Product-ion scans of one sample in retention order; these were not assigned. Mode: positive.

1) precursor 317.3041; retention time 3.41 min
vs (> 50 %): 317.299 | s (20–50 %): 256.963	57.036 | m (5–20 %): 75.060	75.047	57.074	71.090	93.056	93.052	98.983

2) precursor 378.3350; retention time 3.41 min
vs (> 50 %): 378.336 | m (5–20 %): 361.307	195.039	84.086	336.193 | w (≤ 5 %): 336.130	298.990	277.030	209.061	125.154

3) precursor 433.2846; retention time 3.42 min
vs (> 50 %): 433.286 | s (20–50 %): 151.074 | m (5–20 %): 195.036	231.151	239.005	377.219	191.109	153.055	239.088	375.232

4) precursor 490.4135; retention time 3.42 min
vs (> 50 %): 432.363 | s (20–50 %): 490.410 | m (5–20 %): 151.075	455.331	191.110	296.209	153.055 | w (≤ 5 %): 195.038	432.402

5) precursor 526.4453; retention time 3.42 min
vs (> 50 %): 526.451	463.377 | s (20–50 %): 491.371 | m (5–20 %): 445.350	445.371	341.302	177.092	508.253	485.352	466.224

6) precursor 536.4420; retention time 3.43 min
vs (> 50 %): 478.390	536.434 | s (20–50 %): 460.378 | m (5–20 %): 442.366	459.331	414.377	460.399 | w (≤ 5 %): 195.037	140.075

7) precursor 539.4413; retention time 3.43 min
vs (> 50 %): 539.439 | s (20–50 %): 59.063 | m (5–20 %): 498.210 | w (≤ 5 %): 116.969

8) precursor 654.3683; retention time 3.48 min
vs (> 50 %): 637.340 | m (5–20 %): 581.276

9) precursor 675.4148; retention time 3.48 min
vs (> 50 %): 195.036	617.177 | s (20–50 %): 675.412	615.171	616.176	615.193 | m (5–20 %): 617.203	557.173	619.315	615.217

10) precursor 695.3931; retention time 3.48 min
vs (> 50 %): 695.397 | s (20–50 %): 501.352 | m (5–20 %): 580.531	635.197 | w (≤ 5 %): 580.548	575.280	501.378	411.053	580.558	217.017

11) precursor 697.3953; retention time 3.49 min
vs (> 50 %): 503.374	697.400	217.017 | m (5–20 %): 637.305	637.361	581.255 | w (≤ 5 %): 485.368

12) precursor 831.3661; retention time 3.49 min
vs (> 50 %): 831.373 | s (20–50 %): 195.037	618.999 | m (5–20 %): 619.018	637.344	618.014	813.049	637.163	813.019 | w (≤ 5 %): 581.278

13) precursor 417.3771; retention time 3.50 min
vs (> 50 %): 417.375 | m (5–20 %): 95.089	349.280	399.311	381.267	137.062	125.136	217.015	385.282 | w (≤ 5 %): 119.092

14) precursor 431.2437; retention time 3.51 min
vs (> 50 %): 237.084 | s (20–50 %): 195.036	116.970 | m (5–20 %): 349.244	431.241

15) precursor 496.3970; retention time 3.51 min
vs (> 50 %): 461.356	443.353 | s (20–50 %): 479.399	496.393 | m (5–20 %): 425.347	195.033	184.071	155.072	123.118	167.068

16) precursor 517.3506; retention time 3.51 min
vs (> 50 %): 517.352 | m (5–20 %): 249.080 | w (≤ 5 %): 455.349

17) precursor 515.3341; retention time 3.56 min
vs (> 50 %): 515.331 | s (20–50 %): 471.352 | m (5–20 %): 453.335 | w (≤ 5 %): 455.306	217.023

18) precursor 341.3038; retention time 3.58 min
vs (> 50 %): 341.306 | s (20–50 %): 214.953 | m (5–20 %): 59.064	97.103	95.089	57.038	214.121	152.065

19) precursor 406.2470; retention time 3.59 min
vs (> 50 %): 391.227 | s (20–50 %): 195.051	149.026	324.234 | m (5–20 %): 196.042	116.969	119.084	196.110	281.047	255.972

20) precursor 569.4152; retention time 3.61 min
vs (> 50 %): 569.417 | m (5–20 %): 195.038	59.063	116.971	448.987 | w (≤ 5 %): 177.131	59.069	59.083	465.213

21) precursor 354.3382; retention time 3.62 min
vs (> 50 %): 354.334	336.335 | s (20–50 %): 195.039 | m (5–20 %): 293.996 | w (≤ 5 %): 103.074

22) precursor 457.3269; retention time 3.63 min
vs (> 50 %): 323.221	195.039 | s (20–50 %): 116.966 | m (5–20 %): 337.240	79.053

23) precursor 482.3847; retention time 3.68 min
vs (> 50 %): 307.300 | s (20–50 %): 465.363 | m (5–20 %): 111.114	289.292

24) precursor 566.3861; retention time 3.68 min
vs (> 50 %): 548.376	372.057 | s (20–50 %): 371.054 | m (5–20 %): 195.036	329.013	330.010	196.040 | w (≤ 5 %): 116.966	566.384	311.994

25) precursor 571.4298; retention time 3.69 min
vs (> 50 %): 571.429 | s (20–50 %): 562.920	556.141 | m (5–20 %): 498.172	498.150	556.164	483.122	511.220	89.061	523.169

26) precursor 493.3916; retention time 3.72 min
vs (> 50 %): 493.389 | s (20–50 %): 433.007	323.231 | m (5–20 %): 433.154	405.398	289.286	195.037	119.084	363.332	475.371

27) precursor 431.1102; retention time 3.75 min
vs (> 50 %): 237.082	195.035 | m (5–20 %): 116.969	431.109

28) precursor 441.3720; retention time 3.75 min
vs (> 50 %): 441.371 | m (5–20 %): 195.035	423.356	383.305	269.247 | w (≤ 5 %): 184.072	121.099	116.968	159.115	109.109

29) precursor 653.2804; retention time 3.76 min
vs (> 50 %): 653.283 | s (20–50 %): 597.222 | m (5–20 %): 541.154 | w (≤ 5 %): 352.995	329.094	597.255	616.172	409.078	273.035	409.062

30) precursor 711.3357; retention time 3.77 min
vs (> 50 %): 711.333	517.352 | m (5–20 %): 59.064	427.005 | w (≤ 5 %): 651.147	650.976	651.278	651.338

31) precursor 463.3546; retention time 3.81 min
vs (> 50 %): 445.365 | s (20–50 %): 165.095	446.385 | m (5–20 %): 422.334	195.034	430.082	421.397

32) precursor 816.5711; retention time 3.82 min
vs (> 50 %): 816.569 | m (5–20 %): 798.559	184.074	616.175 | w (≤ 5 %): 814.007	657.520	185.077	557.170	798.502	716.478

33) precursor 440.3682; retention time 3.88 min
vs (> 50 %): 423.346	379.356 | s (20–50 %): 363.323 | m (5–20 %): 422.341	405.340	405.331	345.317	163.154	289.252	381.327

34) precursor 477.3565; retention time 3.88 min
vs (> 50 %): 477.354 | s (20–50 %): 417.339	435.340	435.160	445.370	417.371 | m (5–20 %): 165.094	151.075	459.346	127.037

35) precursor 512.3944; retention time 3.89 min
vs (> 50 %): 512.393	421.367	495.366	477.358	379.354	467.370 | s (20–50 %): 449.366	431.356	407.349 | m (5–20 %): 433.363

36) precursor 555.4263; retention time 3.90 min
vs (> 50 %): 555.430 | s (20–50 %): 59.063 | m (5–20 %): 60.068 | w (≤ 5 %): 391.045	165.090

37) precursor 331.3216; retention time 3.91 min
vs (> 50 %): 273.006 | s (20–50 %): 116.968	149.022 | m (5–20 %): 313.268	296.233	98.987

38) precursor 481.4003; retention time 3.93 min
vs (> 50 %): 481.397 | s (20–50 %): 199.040	277.083	59.065	446.396	446.374	464.373	463.315	195.038 | m (5–20 %): 351.166

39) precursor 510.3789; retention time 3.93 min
vs (> 50 %): 433.331 | s (20–50 %): 417.337	153.054	510.382	459.343 | m (5–20 %): 431.358	475.340	492.387	469.383	195.031

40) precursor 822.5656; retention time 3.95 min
vs (> 50 %): 822.560 | s (20–50 %): 804.554 | m (5–20 %): 184.072 | w (≤ 5 %): 549.493	786.509

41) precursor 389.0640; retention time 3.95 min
vs (> 50 %): 195.037 | s (20–50 %): 116.969 | m (5–20 %): 371.055 | w (≤ 5 %): 389.066	134.979

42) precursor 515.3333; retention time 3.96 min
vs (> 50 %): 515.328 | m (5–20 %): 471.342	471.383	96.105

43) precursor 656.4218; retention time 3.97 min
vs (> 50 %): 656.424	195.036 | s (20–50 %): 462.395	445.371	427.358	444.382	403.357 | m (5–20 %): 609.376	399.360	116.970

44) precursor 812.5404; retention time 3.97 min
vs (> 50 %): 812.541 | s (20–50 %): 618.184 | m (5–20 %): 617.181	184.073	627.535	616.179 | w (≤ 5 %): 794.526	559.170

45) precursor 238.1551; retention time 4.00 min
vs (> 50 %): 196.039	116.968 | s (20–50 %): 195.038	117.972	238.154	84.083 | m (5–20 %): 196.107	196.143	135.983	196.126

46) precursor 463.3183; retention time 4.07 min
vs (> 50 %): 445.385	463.317 | s (20–50 %): 446.370 | m (5–20 %): 428.365	165.090	204.110	167.092	189.088	203.105	152.078

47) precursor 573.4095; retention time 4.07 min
vs (> 50 %): 573.412 | s (20–50 %): 59.064	195.035 | w (≤ 5 %): 531.325	116.964	116.972

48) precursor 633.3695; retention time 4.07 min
vs (> 50 %): 571.185	498.149	616.171	195.034	555.143 | s (20–50 %): 615.174	573.176	556.156	560.153 | m (5–20 %): 616.200

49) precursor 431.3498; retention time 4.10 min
vs (> 50 %): 237.083	195.035 | s (20–50 %): 431.352	116.969 | m (5–20 %): 134.977	167.070 | w (≤ 5 %): 413.153

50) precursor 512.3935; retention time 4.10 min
vs (> 50 %): 495.367	155.070 | s (20–50 %): 435.346	417.337	351.246	209.079 | m (5–20 %): 452.366	249.176	449.356	165.055

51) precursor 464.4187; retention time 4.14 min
vs (> 50 %): 446.390 | s (20–50 %): 429.368 | m (5–20 %): 204.112	203.108	165.091	167.091	447.377 | w (≤ 5 %): 166.094	177.091	195.035

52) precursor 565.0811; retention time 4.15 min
vs (> 50 %): 371.054 | s (20–50 %): 195.036 | m (5–20 %): 329.006	565.082	310.995

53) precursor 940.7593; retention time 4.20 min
vs (> 50 %): 940.759	462.398 | m (5–20 %): 444.376	922.471	479.375	415.356 | w (≤ 5 %): 427.359

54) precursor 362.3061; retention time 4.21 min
vs (> 50 %): 278.114	345.366 | s (20–50 %): 215.028	151.054

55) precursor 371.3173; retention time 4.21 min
vs (> 50 %): 195.035	116.969 | s (20–50 %): 329.008	129.056 | m (5–20 %): 310.996	147.066	268.948	111.045	371.312	353.041

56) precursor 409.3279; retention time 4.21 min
vs (> 50 %): 409.330	195.035 | m (5–20 %): 217.019	165.096	116.970	57.073	149.026	135.121 | w (≤ 5 %): 123.115	214.999

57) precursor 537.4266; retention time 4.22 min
vs (> 50 %): 537.426 | s (20–50 %): 59.065 | w (≤ 5 %): 479.391	435.324	343.021	519.385	195.035	433.019

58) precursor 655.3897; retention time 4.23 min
vs (> 50 %): 195.035 | s (20–50 %): 638.308 | m (5–20 %): 614.186	116.968	184.073	582.261 | w (≤ 5 %): 461.327

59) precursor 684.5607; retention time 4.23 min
vs (> 50 %): 684.559 | s (20–50 %): 667.525 | m (5–20 %): 133.085	543.443 | w (≤ 5 %): 666.433	603.335	569.412	195.037	89.059

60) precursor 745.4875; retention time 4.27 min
vs (> 50 %): 745.485	219.174 | m (5–20 %): 728.463	163.110 | w (≤ 5 %): 672.397

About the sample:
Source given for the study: Homo sapiens/Rattus norvegicus
Method: QTOF positive mode
Study: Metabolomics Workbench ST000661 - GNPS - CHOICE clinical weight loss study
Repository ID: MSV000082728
